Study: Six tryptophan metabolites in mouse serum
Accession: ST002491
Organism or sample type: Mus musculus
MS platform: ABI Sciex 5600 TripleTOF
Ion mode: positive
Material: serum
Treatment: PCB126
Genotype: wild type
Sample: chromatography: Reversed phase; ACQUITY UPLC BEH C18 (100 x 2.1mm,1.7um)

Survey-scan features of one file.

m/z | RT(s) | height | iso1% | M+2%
591.3727 | 941 | 1.4e3 | - | -
649.4140 | 941 | 1.4e3 | - | -
513.3511 | 941 | 1.3e3 | - | -
471.3369 | 941 | 1.3e3 | - | -
476.3092 | 941 | 1.2e3 | - | -
441.2859 | 941 | 1.1e3 | - | -
641.4106 | 941 | 1.1e3 | - | -
609.3334 | 941 | 1.1e3 | - | -
316.1810 | 941 | 1.0e3 | - | -
639.4299 | 941 | 1.0e3 | - | -
157.0835 | 941 | 9.6e2 | - | -
571.3940 | 941 | 8.7e2 | - | -
354.2488 | 941 | 8.2e2 | - | -
697.4748 | 941 | 7.7e2 | - | -
231.1586 | 941 | 6.7e2 | - | -
390.2556 | 941 | 5.8e2 | - | -
287.1463 | 941 | 5.6e2 | - | -
272.1548 | 941 | 3.6e2 | - | -
250.1779 | 943 | 1.9e3 | - | -
533.3313 | 943 | 1.0e3 | - | -
217.1048 | 943 | 8.2e2 | - | -
630.4355 | 943 | 7.8e2 | - | -
377.2544 | 943 | 6.9e2 | - | -
463.3260 | 943 | 6.2e2 | - | -
587.4183 | 943 | 5.7e2 | - | -
85.9405 | 943 | 5.4e2 | - | -
517.2996 | 943 | 5.0e2 | - | -
227.0887 | 943 | 5.0e2 | - | -
483.8781 | 943 | 5.0e2 | - | -
330.1988 | 943 | 4.7e2 | - | -
503.2828 | 943 | 4.3e2 | - | -
257.1359 | 946 | 1.8e3 | - | -
427.3067 | 946 | 1.1e3 | - | -
440.3214 | 946 | 1.0e3 | 41 | -
410.2788 | 946 | 9.8e2 | - | -
199.0941 | 946 | 7.4e2 | - | -
241.1049 | 946 | 7.3e2 | - | -
598.4208 | 946 | 6.7e2 | - | -
269.1359 | 946 | 5.8e2 | - | -
173.0784 | 946 | 5.7e2 | - | -
162.0754 | 946 | 5.4e2 | - | -
445.2452 | 946 | 4.8e2 | - | -
589.3584 | 946 | 4.3e2 | - | -
215.1251 | 948 | 1.9e3 | - | -
343.1737 | 948 | 1.3e3 | - | -
556.4412 | 948 | 9.7e2 | - | -
581.3900 | 948 | 7.9e2 | - | -
424.2916 | 948 | 7.0e2 | - | -
274.2730 | 948 | 6.6e2 | - | -
639.3975 | 948 | 6.1e2 | - | -
584.3679 | 948 | 5.4e2 | - | -
385.2193 | 948 | 5.3e2 | - | -
371.3176 | 948 | 5.0e2 | - | -
419.3149 | 948 | 4.7e2 | - | -
699.4879 | 950 | 1.6e3 | - | -
337.2246 | 950 | 1.5e3 | - | -
341.2672 | 950 | 1.4e3 | - | -
396.2622 | 950 | 1.2e3 | - | -
299.1462 | 950 | 8.3e2 | - | -
498.3642 | 950 | 7.3e2 | - | -
677.4091 | 950 | 6.7e2 | - | -
392.2880 | 950 | 6.4e2 | - | -
289.2017 | 950 | 6.1e2 | - | -
197.0777 | 950 | 4.8e2 | - | -
69.9931 | 950 | 4.7e2 | - | -
582.4008 | 950 | 4.1e2 | - | -
385.2925 | 953 | 2.1e3 | - | -
380.3384 | 953 | 2.1e3 | - | -
309.1311 | 953 | 1.8e3 | - | -
512.4159 | 953 | 1.7e3 | - | -
311.2579 | 953 | 1.2e3 | - | -
595.3717 | 953 | 8.1e2 | 55 | -
503.3161 | 953 | 8.0e2 | - | -
684.4613 | 953 | 7.2e2 | - | -
605.3878 | 953 | 7.0e2 | - | -
108.0802 | 953 | 6.6e2 | - | -
463.8401 | 953 | 5.4e2 | - | -
617.4680 | 953 | 4.9e2 | - | -
517.3724 | 953 | 4.0e2 | - | -
305.1597 | 953 | 4.0e2 | - | -
393.2447 | 953 | 3.8e2 | - | -
473.3430 | 955 | 1.3e3 | - | -
601.2785 | 955 | 9.5e2 | - | -
309.6609 | 960 | 1.3e3 | - | -
624.2915 | 960 | 1.2e3 | - | -
292.6493 | 962 | 1.5e3 | - | -
487.2819 | 962 | 1.0e3 | - | -
423.2971 | 962 | 9.0e2 | - | -
561.8191 | 962 | 6.9e2 | - | -
646.2770 | 965 | 2.0e3 | - | -
508.3640 | 965 | 1.6e3 | - | -
320.1668 | 965 | 1.2e3 | - | -
663.4313 | 967 | 2.1e3 | - | -
637.3064 | 967 | 2.0e3 | - | -
621.2960 | 967 | 1.6e3 | - | -
267.2684 | 967 | 1.0e3 | - | -
313.9065 | 967 | 8.4e2 | - | -
597.4203 | 969 | 2.1e3 | - | -
427.3089 | 969 | 1.4e3 | - | -
432.2711 | 969 | 1.4e3 | - | -
